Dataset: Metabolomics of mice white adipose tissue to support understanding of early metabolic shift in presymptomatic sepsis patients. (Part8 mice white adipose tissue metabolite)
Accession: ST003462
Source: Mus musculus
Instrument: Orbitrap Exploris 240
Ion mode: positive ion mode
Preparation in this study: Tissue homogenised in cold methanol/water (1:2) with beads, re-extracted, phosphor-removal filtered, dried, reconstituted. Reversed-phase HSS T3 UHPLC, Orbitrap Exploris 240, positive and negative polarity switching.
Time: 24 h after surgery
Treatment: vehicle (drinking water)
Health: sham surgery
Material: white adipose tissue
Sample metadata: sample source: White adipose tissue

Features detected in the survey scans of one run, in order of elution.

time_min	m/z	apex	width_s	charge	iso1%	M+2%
6.55	217.107	1.5e5	5	-	-	-
6.55	790.895	1.4e5	4	-	-	-
6.55	458.334	1.1e5	3	-	-	-
6.55	439.267	9.9e4	4	-	-	-
6.56	375.203	5.8e5	2	-	-	-
6.56	503.325	5.6e5	3	1	30	26
6.56	252.166	3.8e5	3	-	-	-
6.56	390.921	3.5e5	3	3	65	-
6.56	585.878	3.4e5	3	2	67	-
6.56	372.202	3.2e5	3	-	-	-
6.56	345.213	2.6e5	6	-	-	-
6.56	364.227	1.7e5	3	-	-	-
6.56	674.355	1.7e5	3	2	51	-
6.56	504.265	1.6e5	3	-	-	-
6.56	676.387	1.6e5	3	-	-	-
6.56	541.032	1.5e5	3	-	-	-
6.56	757.643	1.5e5	3	-	-	-
6.56	676.137	1.2e5	3	-	-	-
6.56	403.256	8.8e4	3	-	-	-
6.57	231.170	1.0e6	3	-	-	-
6.57	631.203	6.1e5	3	-	-	-
6.57	631.036	5.9e5	3	3	77	-
6.57	478.272	5.1e5	3	-	-	-
6.57	334.177	5.0e5	3	-	-	-
6.57	332.218	4.8e5	3	-	-	-
6.57	757.042	4.4e5	3	-	-	-
6.57	620.333	4.1e5	3	2	53	-
6.57	416.232	3.9e5	3	1	31	-
6.57	757.242	3.8e5	3	-	-	-
6.57	631.538	2.9e5	3	-	-	-
6.57	662.878	2.6e5	3	-	-	-
6.57	757.446	2.6e5	3	-	-	-
6.57	541.176	1.9e5	3	-	-	-
6.57	756.843	1.6e5	3	-	-	-
6.57	201.123	1.1e5	5	-	-	-
6.58	251.139	1.0e6	3	1	16	-
6.58	359.211	6.6e5	3	-	-	-
6.58	610.326	3.4e5	4	2	59	-
6.58	519.799	3.2e5	3	-	-	-
6.58	327.138	1.8e5	2	-	-	-
6.58	694.720	1.4e5	3	3	127	-
6.58	415.253	1.4e5	7	-	-	-
6.58	687.879	1.3e5	3	-	-	-
6.58	308.900	8.7e4	66	-	-	-
6.59	500.765	5.3e5	3	2	51	-
6.59	243.170	4.1e5	3	-	-	-
6.59	690.373	3.4e5	3	3	118	-
6.59	772.326	3.0e5	3	-	-	-
6.59	772.547	2.9e5	3	-	-	-
6.59	314.217	2.9e5	3	-	-	-
6.59	772.439	2.6e5	3	3	96	-
6.59	616.341	2.3e5	3	-	-	-
6.59	372.223	2.3e5	3	-	-	-
6.59	794.902	2.0e5	3	-	-	-
6.59	868.865	2.0e5	3	-	-	-
6.59	542.799	1.9e5	3	-	-	-
6.59	705.893	1.9e5	3	2	45	-
6.59	371.235	1.8e5	3	-	-	-
6.59	868.990	1.7e5	4	-	-	-
6.59	522.339	1.7e5	3	-	-	-
6.59	651.707	1.6e5	3	3	118	-
6.59	717.416	1.6e5	3	-	-	-
6.59	869.115	1.5e5	3	-	-	-
6.59	869.241	1.5e5	3	-	-	-
6.60	331.989	9.9e5	3	3	66	-
6.60	302.207	9.0e5	3	-	-	-
6.60	433.748	8.6e5	3	2	48	-
6.60	86.096	8.5e5	3	-	-	-
6.60	519.782	8.2e5	3	2	53	-
6.60	490.286	7.9e5	3	-	-	-
6.60	274.176	7.5e5	4	-	-	-
6.60	358.174	7.0e5	3	-	-	-
6.60	511.793	5.1e5	3	2	57	-
6.60	489.275	5.0e5	3	-	-	-
6.60	782.107	4.4e5	3	-	-	-
6.60	393.213	4.4e5	3	-	-	-
6.60	497.480	4.1e5	3	2	51	-
6.60	324.190	3.9e5	3	-	-	-
6.60	171.113	3.3e5	3	-	-	-
6.60	651.040	3.2e5	2	1	62	-
6.60	644.909	2.6e5	3	-	-	-
6.60	782.441	2.4e5	4	-	-	-
6.60	781.995	2.3e5	3	3	109	-
6.60	256.166	2.1e5	4	-	-	-
6.60	696.052	2.1e5	3	-	-	-
6.60	247.144	2.1e5	3	-	-	-
6.60	430.277	1.8e5	3	3	62	-
6.60	772.659	1.7e5	3	-	-	-
6.60	879.745	1.7e5	5	-	-	-
6.60	522.309	1.4e5	3	-	-	-
6.60	879.868	1.2e5	3	-	-	-
6.60	346.234	1.1e5	5	-	-	-
6.60	97.065	1.1e5	17	-	-	-
6.62	373.281	1.0e6	3	1	20	-
6.62	368.161	3.3e5	5	-	-	-
6.62	418.209	3.0e5	3	-	-	-
6.62	171.102	2.9e5	8	-	-	-
6.62	288.192	2.6e5	3	-	-	-
6.62	225.160	2.1e5	3	-	-	-
6.62	581.334	2.1e5	3	3	72	-
